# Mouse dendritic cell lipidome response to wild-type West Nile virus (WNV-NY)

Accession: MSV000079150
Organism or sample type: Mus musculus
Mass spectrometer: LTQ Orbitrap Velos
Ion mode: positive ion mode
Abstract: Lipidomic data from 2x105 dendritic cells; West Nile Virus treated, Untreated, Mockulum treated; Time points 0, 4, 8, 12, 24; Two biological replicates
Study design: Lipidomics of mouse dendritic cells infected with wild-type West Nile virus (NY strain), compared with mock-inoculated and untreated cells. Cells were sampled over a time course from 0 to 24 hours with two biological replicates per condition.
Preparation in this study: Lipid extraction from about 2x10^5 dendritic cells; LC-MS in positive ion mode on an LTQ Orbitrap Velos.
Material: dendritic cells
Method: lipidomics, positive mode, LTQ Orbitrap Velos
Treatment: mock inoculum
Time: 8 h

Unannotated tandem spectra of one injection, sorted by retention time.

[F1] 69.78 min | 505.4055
153.182 (42)
177.230 (96)
245.272 (44)
249.289 (79)
252.194 (63)
353.364 (60)
373.362 (78)
401.275 (40)
412.163 (89)
433.518 (161)
445.496 (44)
446.444 (97)
459.765 (61)
460.845 (46)
469.534 (89)
477.568 (92)
487.686 (999)
488.451 (655)

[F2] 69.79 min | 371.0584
194.986 (188)
294.980 (111)
311.005 (82)
328.974 (999)
353.076 (156)
355.066 (65)

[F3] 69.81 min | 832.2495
149.046 (356)
167.057 (171)
221.087 (354)
225.045 (226)
239.097 (288)
281.054 (225)
285.013 (279)
299.065 (570)
341.022 (99)
344.980 (113)
355.074 (999)
359.032 (331)
400.989 (89)
415.041 (251)
418.999 (74)
429.093 (62)

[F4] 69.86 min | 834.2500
149.046 (489)
167.057 (229)
184.075 (122)
221.086 (486)
225.045 (285)
239.097 (435)
241.093 (106)
281.054 (229)
285.013 (281)
299.065 (636)
300.065 (245)
301.062 (260)
341.020 (110)
344.979 (113)
355.073 (999)
356.074 (522)
357.071 (621)
359.032 (281)
360.032 (135)
361.030 (186)
415.042 (175)
417.039 (205)

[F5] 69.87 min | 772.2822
149.046 (685)
167.057 (320)
184.075 (952)
221.087 (999)
225.045 (954)
239.097 (857)
281.054 (255)
285.013 (44)
295.106 (318)
299.065 (644)
313.117 (82)
355.073 (147)
369.126 (128)

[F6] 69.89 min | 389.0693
95.087 (999)
109.103 (783)
114.907 (572)
145.130 (495)
301.903 (568)
324.650 (562)
340.924 (529)

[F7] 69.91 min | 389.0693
195.094 (55)
263.280 (47)
277.230 (151)
326.336 (42)
329.207 (93)
331.197 (80)
333.140 (128)
342.328 (47)
346.339 (53)
371.204 (999)
372.318 (378)

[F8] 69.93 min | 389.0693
297.344 (48)
329.231 (46)
343.951 (46)
371.083 (999)
372.275 (197)

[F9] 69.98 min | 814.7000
184.027 (999)
185.023 (137)
779.584 (92)
795.841 (54)
796.821 (270)

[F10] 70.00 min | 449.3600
99.094 (249)
141.121 (999)
142.106 (604)
149.053 (117)
150.080 (85)
151.094 (65)
223.245 (42)
289.296 (310)
290.207 (970)
291.176 (894)
307.294 (133)
308.261 (386)
309.301 (522)
389.381 (57)
393.387 (66)
403.685 (59)
406.477 (42)
430.452 (83)
431.457 (673)
432.372 (93)

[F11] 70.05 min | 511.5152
439.509 (235)
455.261 (41)
493.565 (999)
494.532 (170)

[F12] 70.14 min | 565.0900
281.290 (934)
282.265 (195)
299.314 (323)
309.354 (999)
310.331 (232)
327.352 (301)
335.283 (79)
371.089 (386)
425.469 (44)
435.463 (69)
453.379 (55)
509.235 (520)
510.598 (66)
546.626 (174)
547.590 (521)
548.425 (111)

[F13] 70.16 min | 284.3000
158.200 (279)
186.180 (46)
222.779 (66)
224.249 (71)
247.166 (42)
248.191 (117)
249.221 (450)
256.252 (295)
266.189 (356)
267.304 (999)

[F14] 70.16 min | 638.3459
283.266 (86)
311.297 (91)
393.091 (101)
394.095 (75)
525.185 (81)
526.188 (290)
581.247 (144)
582.252 (999)
620.643 (52)

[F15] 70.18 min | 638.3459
581.229 (147)
582.303 (999)
619.589 (55)
620.771 (271)
621.560 (196)

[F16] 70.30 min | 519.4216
123.093 (72)
125.086 (52)
223.127 (48)
249.288 (47)
351.390 (52)
389.462 (48)
393.403 (44)
407.292 (66)
421.383 (56)
435.182 (69)
447.503 (140)
459.534 (63)
461.453 (68)
469.682 (78)
473.529 (41)
483.530 (130)
484.435 (42)
500.491 (66)
501.506 (999)
502.413 (196)
503.155 (90)
510.344 (89)

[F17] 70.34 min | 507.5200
415.485 (49)
417.433 (50)
433.455 (173)
435.405 (73)
453.488 (999)
462.444 (109)
489.472 (123)

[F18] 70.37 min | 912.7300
492.529 (105)
496.439 (75)
503.064 (126)
517.031 (84)
593.724 (74)
655.631 (80)
688.483 (81)
703.161 (182)
730.815 (160)
744.651 (119)
770.788 (76)
783.078 (112)
805.300 (96)
807.861 (76)
825.158 (141)
842.872 (103)
851.171 (110)
852.781 (159)
865.832 (200)
866.981 (79)
876.931 (92)
894.983 (999)

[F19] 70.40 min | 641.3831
194.971 (999)
283.297 (136)
387.024 (79)
389.288 (140)
451.405 (80)
480.542 (101)
508.682 (135)
519.575 (44)
581.319 (68)
582.480 (53)
583.621 (147)
585.325 (83)
591.568 (49)
606.668 (88)
622.635 (242)
623.678 (479)
624.738 (161)

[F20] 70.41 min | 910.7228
285.107 (112)
451.811 (152)
461.152 (112)
470.497 (112)
513.826 (107)
549.854 (122)
637.611 (143)
657.130 (220)
701.263 (426)
715.511 (189)
777.022 (115)
809.090 (155)
815.624 (193)
822.601 (119)
825.881 (145)
847.574 (406)
850.904 (129)
863.605 (127)
872.776 (111)
892.349 (280)
892.985 (999)
893.876 (423)

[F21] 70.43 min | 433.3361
127.114 (725)
141.100 (647)
149.002 (207)
211.023 (45)
275.092 (952)
287.138 (42)
289.114 (999)
293.186 (283)
307.313 (263)
319.051 (43)
321.047 (356)
322.000 (54)
322.966 (214)
377.113 (142)
415.428 (388)
416.316 (127)

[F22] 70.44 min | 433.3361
85.119 (573)
99.058 (198)
127.079 (716)
141.081 (842)
149.028 (208)
275.057 (999)
289.159 (982)
293.192 (315)
307.188 (413)
320.947 (300)
322.973 (198)
377.126 (147)
415.483 (364)
416.318 (171)

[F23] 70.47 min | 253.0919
99.120 (41)
151.063 (205)
174.881 (54)
177.027 (287)
189.241 (79)
193.040 (917)
195.085 (771)
197.210 (117)
211.083 (568)
217.250 (150)
225.127 (43)
235.166 (999)
236.288 (70)

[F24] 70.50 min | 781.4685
339.961 (196)
389.435 (410)
407.426 (999)
746.564 (64)
762.992 (83)
763.832 (124)
764.488 (160)

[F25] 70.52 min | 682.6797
241.286 (90)
431.066 (51)
451.489 (102)
465.547 (41)
479.584 (180)
493.677 (66)
507.718 (58)
624.717 (62)
628.974 (73)
637.423 (57)
647.041 (79)
664.788 (999)
665.644 (168)

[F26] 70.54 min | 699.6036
269.270 (55)
357.312 (426)
375.395 (142)
429.361 (999)
681.669 (443)

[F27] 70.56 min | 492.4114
403.470 (172)
421.390 (215)
439.500 (277)
447.548 (174)
448.413 (999)
449.079 (43)
475.518 (216)

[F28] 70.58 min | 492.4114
403.482 (100)
421.410 (216)
439.460 (290)
447.337 (91)
448.341 (999)
475.547 (266)

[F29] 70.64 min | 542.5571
124.896 (434)
139.096 (593)
144.894 (459)
154.824 (612)
160.856 (445)
243.020 (999)
271.053 (770)
297.232 (494)
374.856 (922)
407.934 (494)
524.533 (750)

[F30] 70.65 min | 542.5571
291.256 (44)
410.315 (57)
411.353 (51)
481.880 (48)
482.501 (109)
484.386 (51)
495.340 (180)
507.391 (310)
524.516 (464)
525.445 (999)
526.202 (155)
542.562 (968)

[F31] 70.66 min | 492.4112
182.818 (565)
325.325 (586)
361.415 (640)
376.843 (537)
474.381 (999)

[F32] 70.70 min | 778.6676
731.598 (45)
743.661 (999)
760.937 (123)
761.754 (154)

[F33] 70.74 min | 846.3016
149.047 (580)
167.057 (297)
184.076 (41)
221.087 (999)
225.045 (925)
239.098 (844)
281.054 (248)
285.013 (44)
295.107 (354)
299.065 (587)
313.118 (78)
355.074 (176)
359.031 (46)
369.126 (142)

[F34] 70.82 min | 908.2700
281.008 (149)
282.098 (96)
325.111 (80)
341.148 (279)
342.139 (115)
343.079 (141)
355.051 (671)
356.063 (216)
357.056 (285)
401.235 (66)
403.969 (76)
429.094 (999)
430.089 (624)
431.185 (858)
503.235 (90)
505.110 (136)
577.499 (93)
655.358 (320)
656.377 (354)
843.893 (70)
890.167 (188)
891.365 (182)

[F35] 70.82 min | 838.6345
184.075 (222)
256.945 (45)
268.981 (163)
297.013 (115)
299.029 (120)
509.226 (42)
521.266 (450)
549.298 (96)
761.513 (224)
773.550 (999)

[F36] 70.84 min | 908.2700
221.119 (71)
267.046 (140)
281.101 (150)
282.130 (98)
283.061 (71)
341.153 (299)
342.039 (170)
343.151 (125)
355.094 (606)
356.243 (288)
357.151 (361)
429.141 (999)
430.169 (789)
431.216 (695)
504.163 (85)
505.292 (129)
536.786 (78)
625.792 (78)
655.503 (159)
656.349 (278)
890.190 (205)
891.396 (244)

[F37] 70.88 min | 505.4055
108.046 (999)
109.102 (765)
163.181 (889)
180.209 (827)
203.165 (794)
232.776 (866)
234.190 (887)
278.255 (745)
286.923 (857)
394.094 (793)

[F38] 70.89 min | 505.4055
109.124 (55)
141.179 (142)
219.144 (64)
253.092 (169)
276.019 (54)
280.972 (61)
295.284 (163)
333.352 (48)
341.248 (47)
345.217 (69)
379.853 (101)
403.700 (119)
411.410 (80)
429.420 (141)
433.527 (49)
435.385 (75)
445.479 (168)
449.457 (52)
461.434 (48)
487.522 (956)
488.343 (999)
496.910 (109)

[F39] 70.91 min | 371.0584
195.037 (204)
259.225 (45)
295.075 (117)
311.027 (93)
329.067 (999)
353.058 (156)
355.082 (110)

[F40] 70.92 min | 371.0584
194.979 (243)
259.191 (59)
294.966 (95)
310.985 (88)
328.991 (999)
353.031 (164)
355.027 (120)

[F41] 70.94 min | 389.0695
175.127 (969)
284.920 (966)
343.734 (818)
380.753 (999)

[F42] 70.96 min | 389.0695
109.144 (45)
277.193 (95)
307.324 (48)
328.235 (61)
331.266 (93)
347.262 (93)
353.385 (46)
370.441 (147)
371.227 (999)
372.306 (495)

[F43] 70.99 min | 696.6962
255.228 (47)
297.285 (116)
412.423 (229)
440.536 (239)
507.583 (81)
660.783 (68)
678.819 (999)
679.635 (136)

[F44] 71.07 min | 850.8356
367.380 (119)
381.303 (97)
395.448 (149)
409.405 (332)
423.471 (365)
437.380 (539)
451.444 (454)
465.507 (426)
479.521 (261)
493.560 (252)
507.529 (116)
521.585 (137)
535.545 (118)
549.690 (171)
551.577 (644)
563.647 (135)
577.601 (999)
579.585 (229)
591.646 (142)
815.628 (95)
832.677 (191)
833.824 (388)

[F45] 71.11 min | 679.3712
227.177 (63)
367.673 (49)
413.267 (56)
436.340 (50)
437.443 (50)
451.334 (77)
549.438 (60)
551.516 (87)
589.581 (51)
591.517 (68)
607.755 (65)
609.708 (59)
619.770 (137)
629.605 (53)
635.498 (52)
637.716 (73)
643.601 (59)
650.357 (69)
660.739 (296)
661.765 (999)
662.573 (449)
663.438 (46)

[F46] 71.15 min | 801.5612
184.143 (236)
203.178 (85)
219.155 (999)
547.547 (53)
548.510 (56)
549.445 (87)
727.684 (61)
728.640 (77)
742.135 (42)
765.751 (123)
782.957 (183)
783.864 (604)
784.732 (296)

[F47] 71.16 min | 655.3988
95.087 (576)
97.103 (449)
101.947 (328)
109.103 (486)
123.118 (421)
138.058 (321)
195.039 (999)
283.269 (302)
402.968 (397)
461.348 (364)
489.430 (292)

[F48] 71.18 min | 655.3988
194.945 (373)
283.331 (75)
289.230 (57)
354.040 (76)
381.333 (61)
382.260 (83)
417.251 (63)
424.504 (104)
438.479 (59)
508.597 (133)
522.675 (93)
529.644 (89)
541.307 (73)
564.682 (62)
567.269 (58)
595.541 (98)
597.566 (286)
599.283 (62)
619.942 (130)
636.891 (519)
637.628 (771)
638.395 (999)

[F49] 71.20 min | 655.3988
194.930 (349)
283.265 (125)
395.354 (74)
397.219 (74)
403.108 (199)
417.315 (75)
452.237 (134)
524.420 (77)
529.572 (65)
557.620 (66)
595.542 (88)
596.963 (163)
597.925 (61)
599.333 (193)
605.808 (98)
609.600 (72)
612.796 (94)
619.633 (95)
636.749 (288)
637.613 (989)
638.398 (999)
639.246 (97)

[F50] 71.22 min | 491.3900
125.104 (43)
191.210 (46)
195.061 (94)
223.132 (51)
225.106 (46)
227.195 (51)
235.183 (145)
241.218 (59)
297.173 (41)
361.172 (42)
379.226 (96)
403.299 (71)
431.266 (110)
435.734 (45)
449.368 (59)
453.063 (57)
454.931 (81)
473.459 (999)
474.410 (167)

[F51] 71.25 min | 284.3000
186.186 (60)
224.146 (83)
249.269 (436)
266.241 (270)
267.257 (999)

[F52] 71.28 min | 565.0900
215.160 (42)
241.210 (43)
271.271 (109)
279.090 (46)
281.279 (347)
282.267 (81)
299.365 (125)
309.317 (391)
310.317 (83)
327.329 (110)
335.140 (197)
371.038 (177)
453.144 (82)
509.175 (999)
510.230 (85)
546.577 (95)
547.522 (222)
548.356 (55)

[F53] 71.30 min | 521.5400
429.482 (41)
447.538 (220)
467.567 (999)
503.489 (53)

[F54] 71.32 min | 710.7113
269.269 (164)
297.308 (194)
325.383 (110)
409.380 (57)
411.472 (43)
423.422 (79)
437.467 (100)
451.547 (275)
479.484 (232)
493.559 (43)
507.585 (98)
665.677 (45)
674.814 (43)
692.750 (999)
693.707 (186)

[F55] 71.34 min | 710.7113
241.298 (56)
269.309 (222)
283.307 (62)
297.290 (203)
325.235 (109)
423.511 (63)
437.444 (61)
465.519 (83)
493.532 (135)
507.620 (168)
665.612 (58)
674.774 (87)
692.785 (999)
693.722 (244)

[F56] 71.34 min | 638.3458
311.295 (41)
337.026 (47)
393.090 (73)
394.095 (60)
525.185 (80)
526.188 (257)
581.249 (138)
582.252 (999)

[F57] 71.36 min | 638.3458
526.258 (58)
581.287 (146)
582.254 (999)
619.760 (66)
620.704 (130)
621.594 (269)

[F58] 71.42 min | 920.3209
207.039 (282)
220.991 (882)
265.033 (62)
281.069 (452)
294.982 (923)
369.085 (999)
370.022 (63)
443.242 (54)
517.271 (88)
667.601 (61)
901.896 (100)
903.134 (248)

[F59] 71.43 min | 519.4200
94.946 (364)
95.087 (945)
95.859 (252)
97.102 (867)
102.971 (323)
109.103 (999)
111.118 (864)
123.118 (633)
137.134 (494)
184.849 (277)
185.957 (309)
201.142 (317)
205.200 (324)
239.152 (305)
261.057 (282)
327.758 (307)
350.146 (292)
397.371 (320)
401.486 (302)
421.771 (307)

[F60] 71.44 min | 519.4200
125.134 (61)
195.112 (67)
281.252 (64)
283.257 (97)
293.356 (60)
311.315 (89)
353.366 (56)
387.279 (71)
389.335 (67)
421.516 (59)
431.282 (56)
447.526 (59)
459.320 (110)
461.424 (115)
463.565 (103)
477.505 (68)
483.529 (60)
484.354 (58)
500.866 (228)
501.582 (999)
502.481 (263)
505.926 (89)
